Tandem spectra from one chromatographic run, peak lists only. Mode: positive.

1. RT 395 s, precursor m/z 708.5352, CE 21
m/z 184.073=25|185.077=2|186.078=2|322.396=1|351.260=1|428.681=1|507.606=1|523.474=1|675.462=1|708.539=100.

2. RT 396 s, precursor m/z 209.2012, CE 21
m/z 127.123=1|149.023=6|167.034=1|209.201=100.

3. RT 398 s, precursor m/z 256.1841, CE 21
m/z 125.107=1|194.009=7|256.184=100.

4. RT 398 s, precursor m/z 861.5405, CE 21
m/z 146.982=15|283.018=5|521.456=10|543.438=34|601.516=4|602.521=10|603.533=4|667.431=41|726.504=100|727.503=4.

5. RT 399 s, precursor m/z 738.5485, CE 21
m/z 184.073=2|555.437=1|738.549=100.

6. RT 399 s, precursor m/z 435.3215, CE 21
m/z 76.080=34|142.000=33|188.199=33|238.139=32|355.045=38|435.325=100.

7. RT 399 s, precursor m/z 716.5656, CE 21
m/z 184.073=100|203.085=4|264.269=10|518.493=7|536.503=7|657.389=2|698.556=15.

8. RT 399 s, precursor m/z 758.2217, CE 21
m/z 184.073=31|299.061=32|339.289=62|340.292=17|359.028=18|415.037=17|429.089=15|739.529=37|740.530=25|758.222=100.

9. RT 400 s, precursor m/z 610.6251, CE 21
m/z 74.096=45|221.084=5|281.295=23|282.279=23|299.306=31|355.070=28|356.071=5|537.535=100|538.538=3|610.625=46.

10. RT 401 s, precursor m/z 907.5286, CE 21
m/z 268.980=1|286.990=30|305.002=1|463.219=1|625.271=1|907.528=100.

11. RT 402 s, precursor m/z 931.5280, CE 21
m/z 268.981=1|286.990=29|305.000=1|487.221=1|649.273=1|727.509=1|769.472=1|795.505=1|931.528=100.

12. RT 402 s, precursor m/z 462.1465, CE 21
m/z 57.070=2|74.096=100|431.086=2|447.119=4.

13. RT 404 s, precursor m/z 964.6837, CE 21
m/z 102.128=75|286.992=6|405.467=4|603.535=57|604.540=5|736.132=4|754.919=4|828.477=10|907.527=11|964.684=100.

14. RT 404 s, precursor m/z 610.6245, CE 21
m/z 74.096=36|281.295=13|282.279=15|282.299=12|299.306=18|300.309=17|355.071=29|356.071=20|537.535=17|538.539=100.

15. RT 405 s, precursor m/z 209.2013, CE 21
m/z 149.023=5|167.034=1|209.201=100.

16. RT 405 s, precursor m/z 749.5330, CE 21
m/z 88.112=10|184.073=68|185.077=5|232.282=5|300.700=5|315.790=4|564.509=23|567.433=6|577.519=100.

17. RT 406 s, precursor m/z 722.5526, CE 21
m/z 184.073=2|722.553=100.

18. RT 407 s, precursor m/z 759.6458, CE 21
m/z 184.073=100|185.077=12|264.269=82|299.061=24|339.290=13|502.498=24|520.509=50|575.504=26|682.562=90|700.572=63.

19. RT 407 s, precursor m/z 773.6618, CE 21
m/z 184.074=40|264.268=98|461.264=8|502.498=17|520.508=64|538.519=10|589.519=9|682.561=100|700.572=82|725.559=11.

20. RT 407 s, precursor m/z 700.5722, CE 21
m/z 184.073=100|684.568=2.

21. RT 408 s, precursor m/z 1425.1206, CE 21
m/z 542.490=23|666.483=43|667.487=3|723.558=4|724.559=4|725.556=100|726.562=7|1425.122=18.

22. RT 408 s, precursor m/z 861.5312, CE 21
m/z 146.981=3|542.490=38|543.495=2|666.483=77|667.484=3|725.556=100|726.562=5|861.531=75.

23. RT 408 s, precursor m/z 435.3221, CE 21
m/z 54.186=60|54.745=57|75.302=61|141.749=54|171.418=54|263.581=52|294.597=57|335.832=66|345.336=57|435.325=100.

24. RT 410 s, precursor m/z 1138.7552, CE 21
m/z 219.174=6|563.227=35|619.290=21|675.352=28|729.289=21|731.415=33|785.354=8|787.477=13|843.540=11|1138.755=100.

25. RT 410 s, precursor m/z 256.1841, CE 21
m/z 88.076=1|194.009=7|256.184=100.

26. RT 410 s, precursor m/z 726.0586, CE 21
m/z 86.096=13|146.982=9|542.490=79|543.493=29|666.483=100|667.486=37.

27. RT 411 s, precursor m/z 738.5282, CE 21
m/z 86.096=14|162.956=9|164.954=8|184.073=100|185.077=10|560.467=6|619.468=4|683.463=5|684.460=48|711.561=12.

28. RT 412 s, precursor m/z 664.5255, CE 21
m/z 95.086=2|184.073=100|239.238=3|496.269=9|523.472=79|524.475=4|551.332=3|552.331=11|608.396=8|664.534=71.

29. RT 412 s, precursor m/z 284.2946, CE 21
m/z 203.085=2|284.295=100.

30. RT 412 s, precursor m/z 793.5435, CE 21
m/z 86.097=9|184.073=40|185.077=6|542.490=37|577.519=5|604.539=8|666.482=69|725.556=100|726.564=10|793.551=92.

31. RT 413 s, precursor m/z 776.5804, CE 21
m/z 184.073=100|577.519=18|591.533=5|593.453=10|604.539=5|666.484=4|717.446=7|725.557=6|741.443=4|776.588=77.

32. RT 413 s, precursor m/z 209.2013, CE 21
m/z 149.023=4|167.034=1|209.201=100.

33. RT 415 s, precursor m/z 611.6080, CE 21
m/z 102.128=67|183.837=26|238.142=25|355.070=100|356.070=79|357.069=34|451.781=27|492.478=58|510.490=31|538.539=35.

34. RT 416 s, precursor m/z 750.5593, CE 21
m/z 88.112=79|184.073=38|402.212=3|565.519=11|568.505=5|609.488=4|609.547=6|631.792=3|692.502=5|750.567=100.

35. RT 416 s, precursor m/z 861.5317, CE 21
m/z 146.982=4|283.018=10|542.490=42|579.535=3|603.533=6|666.482=66|667.488=3|725.556=100|726.562=6|861.534=92.

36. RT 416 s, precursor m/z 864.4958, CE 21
m/z 102.128=2|146.982=25|184.073=3|523.473=10|545.453=28|669.445=40|670.448=2|728.519=93|729.523=6|864.494=100.

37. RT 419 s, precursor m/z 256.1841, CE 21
m/z 88.076=1|194.009=7|256.184=100.

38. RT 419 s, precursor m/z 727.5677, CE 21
m/z 86.096=7|146.982=12|522.523=2|523.472=3|544.505=31|545.454=6|668.497=48|669.445=5|669.505=1|727.571=100.

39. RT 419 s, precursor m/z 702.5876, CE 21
m/z 184.073=100|522.524=9|540.535=8|561.488=3.

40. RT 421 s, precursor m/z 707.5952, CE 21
m/z 184.073=100|185.077=15.

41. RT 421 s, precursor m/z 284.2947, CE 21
m/z 284.056=1|284.295=100.

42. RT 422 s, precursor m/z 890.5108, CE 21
m/z 146.982=19|341.305=13|342.309=8|549.487=11|571.469=33|629.549=21|630.553=79|695.461=39|754.535=100|890.507=96.

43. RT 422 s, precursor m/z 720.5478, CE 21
m/z 184.073=100|185.077=4|720.551=81.

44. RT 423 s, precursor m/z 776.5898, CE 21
m/z 95.086=2|184.073=15|479.217=2|577.517=3|591.534=100|592.537=5|635.503=2.

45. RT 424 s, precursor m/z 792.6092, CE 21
m/z 86.096=3|184.073=100|792.617=71.

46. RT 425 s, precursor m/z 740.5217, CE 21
m/z 95.085=3|184.073=6|311.258=7|313.274=12|339.289=4|557.510=3|599.503=100|600.507=5|681.506=3|740.518=85.

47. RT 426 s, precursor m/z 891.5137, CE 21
m/z 146.982=16|550.490=7|571.469=9|572.472=27|631.564=49|695.462=5|696.465=29|754.534=7|755.538=83|891.514=100.

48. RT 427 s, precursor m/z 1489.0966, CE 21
m/z 184.073=100|198.089=3|732.554=18|733.557=2|758.569=17|1198.800=4|1489.103=2.

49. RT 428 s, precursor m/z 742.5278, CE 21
m/z 184.073=7|313.273=8|314.277=11|315.279=5|559.469=5|599.503=7|600.506=14|601.509=80|683.459=5|742.529=100.

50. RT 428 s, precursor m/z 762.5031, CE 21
m/z 164.008=11|184.073=50|185.077=7|186.078=6|577.519=100|578.523=5|599.503=4|621.485=28|719.462=12|762.510=75.

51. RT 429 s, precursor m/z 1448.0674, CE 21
m/z 184.073=100|185.076=6|732.553=55|733.557=47|734.555=2|754.534=5.

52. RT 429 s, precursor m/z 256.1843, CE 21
m/z 88.076=2|194.009=6|256.184=100.

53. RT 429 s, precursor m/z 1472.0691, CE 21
m/z 184.073=100|203.085=5|571.468=4|695.459=3|732.553=93|733.555=8|754.535=7|755.537=9|756.543=8|1472.065=44.

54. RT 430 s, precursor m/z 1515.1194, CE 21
m/z 184.073=91|185.077=5|198.089=3|732.554=8|733.557=6|754.536=5|758.569=12|782.569=7|783.572=7|1515.117=100.

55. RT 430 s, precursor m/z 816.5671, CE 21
m/z 184.073=14|202.089=3|476.312=4|629.549=13|630.554=22|631.557=100|633.488=5|675.528=4|770.501=6|816.576=51.

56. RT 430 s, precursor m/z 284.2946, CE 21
m/z 284.056=1|284.295=100.

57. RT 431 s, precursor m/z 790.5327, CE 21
m/z 95.085=4|97.101=3|109.101=2|184.073=4|265.252=3|605.550=18|606.553=100|649.518=9|650.522=81|790.544=4.

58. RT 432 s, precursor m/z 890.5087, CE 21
m/z 146.982=16|549.488=7|571.470=32|630.555=2|631.566=8|695.461=33|754.536=90|755.540=6|805.552=2|890.512=100.

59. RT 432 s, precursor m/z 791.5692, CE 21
m/z 95.085=3|109.101=2|265.253=2|605.550=13|606.553=100|607.557=2|649.517=3|650.521=40.

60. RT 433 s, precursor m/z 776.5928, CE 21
m/z 85.017=2|95.086=4|184.073=23|591.534=100|592.538=3.

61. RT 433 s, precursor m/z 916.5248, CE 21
m/z 146.982=19|575.504=10|597.484=39|598.488=2|721.477=36|722.478=2|780.551=95|781.554=7|916.525=100.

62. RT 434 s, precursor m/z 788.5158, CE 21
m/z 120.966=7|164.008=17|184.073=12|339.290=3|603.534=31|625.519=7|647.501=44|648.504=3|745.478=17|788.521=100.

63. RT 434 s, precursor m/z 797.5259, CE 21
m/z 86.096=6|87.100=1|162.956=15|184.073=28|185.077=4|576.504=2|614.458=1|737.451=4|738.455=32|797.522=100.

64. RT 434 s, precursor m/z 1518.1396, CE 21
m/z 184.073=77|185.077=8|186.078=2|758.569=10|759.572=16|760.575=9|1518.138=100.

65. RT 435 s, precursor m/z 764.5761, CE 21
m/z 102.128=100|120.966=7|164.008=18|184.073=44|578.522=3|579.530=24|601.519=10|623.501=40|721.478=12.

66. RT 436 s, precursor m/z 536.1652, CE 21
m/z 149.045=17|167.056=6|281.051=30|299.062=62|344.977=5|359.029=8|415.037=32|503.107=17|519.138=13|536.165=100.

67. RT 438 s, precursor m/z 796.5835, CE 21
m/z 86.096=9|162.956=16|184.073=100|613.458=2|737.451=32|796.590=52.

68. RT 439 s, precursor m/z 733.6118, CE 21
m/z 184.073=100|185.077=15.

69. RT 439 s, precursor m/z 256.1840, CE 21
m/z 194.009=6|256.184=100.

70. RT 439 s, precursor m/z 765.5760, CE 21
m/z 102.128=100|103.131=11|164.008=8|184.073=24|339.289=14|580.536=7|602.523=5|624.504=13|625.519=96|765.578=34.

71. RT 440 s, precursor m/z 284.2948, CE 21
m/z 284.056=1|284.295=100.

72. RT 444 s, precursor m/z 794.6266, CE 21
m/z 86.096=3|146.982=3|184.073=100|611.501=5|735.493=4|794.633=76.

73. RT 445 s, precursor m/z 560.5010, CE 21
m/z 560.501=100.

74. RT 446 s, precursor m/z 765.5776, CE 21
m/z 102.128=100|103.131=25|104.107=2|184.073=39|625.519=15.

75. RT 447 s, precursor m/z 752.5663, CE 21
m/z 88.112=100|89.115=21|752.564=82.

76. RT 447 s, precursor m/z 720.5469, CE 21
m/z 95.085=2|184.073=84|185.077=14|186.078=6|577.519=8|578.522=17|579.525=100|720.554=65.

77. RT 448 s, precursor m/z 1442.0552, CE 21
m/z 184.073=13|279.268=2|361.273=31|364.261=14|577.519=100|578.522=9|583.507=7|718.539=9|724.527=17|1442.057=98.

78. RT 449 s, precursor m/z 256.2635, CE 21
m/z 88.076=1|194.009=4|256.263=100.

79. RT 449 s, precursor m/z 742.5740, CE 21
m/z 164.008=2|184.073=100|313.274=11|341.305=4|601.518=61|602.522=5|742.568=62.

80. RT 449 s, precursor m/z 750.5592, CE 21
m/z 88.112=100|89.115=34|146.981=8|184.073=10|362.277=13|363.279=11|391.279=8|570.522=12|571.470=9|694.517=12.

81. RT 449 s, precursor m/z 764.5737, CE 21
m/z 102.128=100|184.073=10|185.077=4|186.077=3|663.451=2|764.576=42.

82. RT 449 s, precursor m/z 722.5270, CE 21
m/z 146.982=3|184.073=5|186.078=2|495.266=9|551.328=22|581.532=2|599.501=3|607.391=30|663.453=30|722.526=100.

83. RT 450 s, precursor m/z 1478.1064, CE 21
m/z 184.073=100|185.077=6|718.574=7|719.578=7|760.585=33|761.588=31.

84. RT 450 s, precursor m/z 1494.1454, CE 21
m/z 184.073=100|185.077=7|603.534=5|604.538=5|734.569=10|735.572=9|760.585=10|761.588=10|1494.146=7.

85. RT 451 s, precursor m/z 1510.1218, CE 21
m/z 184.073=100|760.585=88|761.588=9|766.534=3|1510.125=27.

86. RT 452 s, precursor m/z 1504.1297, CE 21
m/z 184.073=100|744.590=3|760.585=82|761.588=7|1504.145=35.

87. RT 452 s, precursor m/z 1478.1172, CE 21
m/z 184.073=100|718.574=15|734.569=6|760.585=37|761.589=4.

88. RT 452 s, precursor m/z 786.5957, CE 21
m/z 86.096=2|184.073=100|185.077=3|786.599=91.

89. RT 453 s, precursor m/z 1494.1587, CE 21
m/z 184.073=83|185.077=3|361.274=4|603.534=19|734.569=14|744.551=3|750.541=3|760.584=14|761.588=3|1494.141=100.

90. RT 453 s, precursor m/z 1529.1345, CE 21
m/z 184.073=100|185.077=6|760.585=26|761.588=20|768.590=5|769.593=5|782.567=6|783.571=6|784.579=9|785.585=6.

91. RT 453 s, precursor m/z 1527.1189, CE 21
m/z 184.073=59|577.518=6|599.500=18|600.504=12|723.493=20|724.496=16|760.585=18|782.567=56|783.570=48|1527.121=100.

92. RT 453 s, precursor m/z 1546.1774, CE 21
m/z 184.073=90|185.077=2|198.089=2|760.584=17|761.588=2|782.567=2|786.600=15|1546.176=100.

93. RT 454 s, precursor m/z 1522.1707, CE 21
m/z 184.073=100|185.077=17|186.078=7|760.584=10|761.588=15|762.591=15|763.594=10|764.598=3|782.565=5|783.569=2.

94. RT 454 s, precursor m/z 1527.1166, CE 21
m/z 184.073=100|600.504=5|723.493=5|724.497=5|760.585=51|761.588=6|768.590=7|782.567=10|783.570=15|784.578=12.

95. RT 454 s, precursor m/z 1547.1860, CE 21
m/z 184.073=92|185.077=6|760.585=10|761.588=9|786.600=10|787.604=10|1547.181=100.

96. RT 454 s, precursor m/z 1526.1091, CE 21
m/z 184.073=31|577.519=8|599.501=27|723.493=33|724.497=4|760.585=7|766.578=3|782.568=91|783.571=10|1526.119=100.

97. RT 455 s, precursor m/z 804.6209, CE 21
m/z 184.073=57|413.266=22|414.269=18|504.346=7|507.246=7|550.288=7|605.550=30|619.565=100|621.486=9|760.585=8.

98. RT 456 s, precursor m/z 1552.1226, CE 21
m/z 184.073=80|625.516=11|724.496=8|749.509=13|760.585=29|782.567=18|783.570=24|784.578=17|808.582=33|1552.135=100.

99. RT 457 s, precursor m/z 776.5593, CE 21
m/z 95.086=5|184.073=29|185.077=6|186.077=4|292.300=3|387.289=86|390.277=25|591.528=5|635.539=8|776.551=100.

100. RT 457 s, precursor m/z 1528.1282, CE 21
m/z 184.073=100|760.585=78|761.588=7|768.591=3|782.566=2|783.570=3|784.577=3|1528.141=41.

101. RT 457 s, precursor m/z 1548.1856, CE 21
m/z 184.073=100|185.077=14|760.585=6|761.588=9|762.591=8|782.567=9|786.600=5|787.604=8|788.607=8|1548.187=24.

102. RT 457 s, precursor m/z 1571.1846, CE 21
m/z 184.073=100|185.077=3|760.585=5|761.587=4|782.567=4|786.600=20|787.603=3|810.599=5|811.602=4|1571.179=72.

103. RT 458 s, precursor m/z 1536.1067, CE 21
m/z 184.073=82|341.305=15|627.534=85|628.538=9|760.585=12|768.550=19|786.600=35|787.603=5|792.542=4|1536.109=100.

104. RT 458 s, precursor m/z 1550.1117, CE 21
m/z 184.073=100|185.077=16|599.501=18|723.493=24|760.585=11|761.588=7|762.589=7|782.567=64|783.570=8|787.604=8.

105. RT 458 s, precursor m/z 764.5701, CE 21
m/z 102.128=100|184.073=53|185.077=21|186.078=23|187.081=5|387.289=5|579.528=4.

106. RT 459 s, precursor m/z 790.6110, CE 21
m/z 164.008=14|184.073=37|185.077=13|186.078=12|605.550=100|606.552=9|627.534=6|649.516=33|747.492=13|790.614=33.

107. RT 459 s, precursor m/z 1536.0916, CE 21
m/z 184.073=100|185.077=5|341.304=7|627.534=46|760.585=10|768.549=9|782.565=6|786.600=39|787.604=5|808.581=5.

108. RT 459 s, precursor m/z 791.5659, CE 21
m/z 164.008=14|184.073=33|185.077=6|186.078=6|605.550=11|606.553=100|628.537=6|650.520=35|651.533=7|748.497=15.

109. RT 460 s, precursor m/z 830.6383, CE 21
m/z 146.982=6|184.073=46|504.345=13|550.289=13|645.580=100|647.501=18|770.499=5|771.492=16|798.540=6|824.486=6.

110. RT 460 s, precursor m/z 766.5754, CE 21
m/z 102.128=18|103.131=6|120.966=7|164.008=21|184.073=100|603.534=12|625.515=27|707.499=10|723.493=14|766.566=89.

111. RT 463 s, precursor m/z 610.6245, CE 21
m/z 74.096=48|239.095=10|281.295=22|282.279=22|299.062=10|299.306=31|355.070=66|356.070=15|537.535=100|610.624=43.

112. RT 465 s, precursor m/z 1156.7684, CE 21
m/z 994.716=3|1156.769=100.

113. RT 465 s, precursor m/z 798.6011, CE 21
m/z 86.096=3|162.956=3|184.073=100|185.077=2|739.464=7|798.607=67.

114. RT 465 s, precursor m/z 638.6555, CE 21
m/z 102.128=100|103.131=33|281.294=3|282.279=2|282.298=4|283.282=3|300.307=3|301.312=3|538.539=5|539.541=19.

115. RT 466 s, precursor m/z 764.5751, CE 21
m/z 102.128=100|184.073=18|185.077=6|186.078=5|361.273=2|378.275=2|387.290=7|579.531=2|764.572=51.

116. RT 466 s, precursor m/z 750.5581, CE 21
m/z 88.112=100|146.982=5|184.073=37|185.077=4|361.273=5|387.289=9|496.339=11|626.520=7|707.494=6|750.549=69.

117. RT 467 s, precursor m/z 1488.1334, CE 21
m/z 184.073=100|760.583=13|782.568=2|786.601=81|787.603=7|808.579=2|1488.145=26.

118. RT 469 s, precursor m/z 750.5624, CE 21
m/z 88.112=100|120.966=6|146.982=4|164.008=19|184.073=19|496.340=6|587.541=6|609.521=7|626.519=6|707.498=29.

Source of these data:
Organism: Homo sapiens; human cytomegalovirus
Instrument: Thermo Orbitrap Exploris 240
Preparation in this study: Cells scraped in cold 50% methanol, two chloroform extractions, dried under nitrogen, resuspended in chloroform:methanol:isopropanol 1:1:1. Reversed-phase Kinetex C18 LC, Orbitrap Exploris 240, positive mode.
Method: positive mode, reversed phase C18
Time: 72 hours post infection
Material: cultured primary fibroblast cells
Strain: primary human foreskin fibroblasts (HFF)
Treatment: HCMV infection with vehicle (water)
Dataset: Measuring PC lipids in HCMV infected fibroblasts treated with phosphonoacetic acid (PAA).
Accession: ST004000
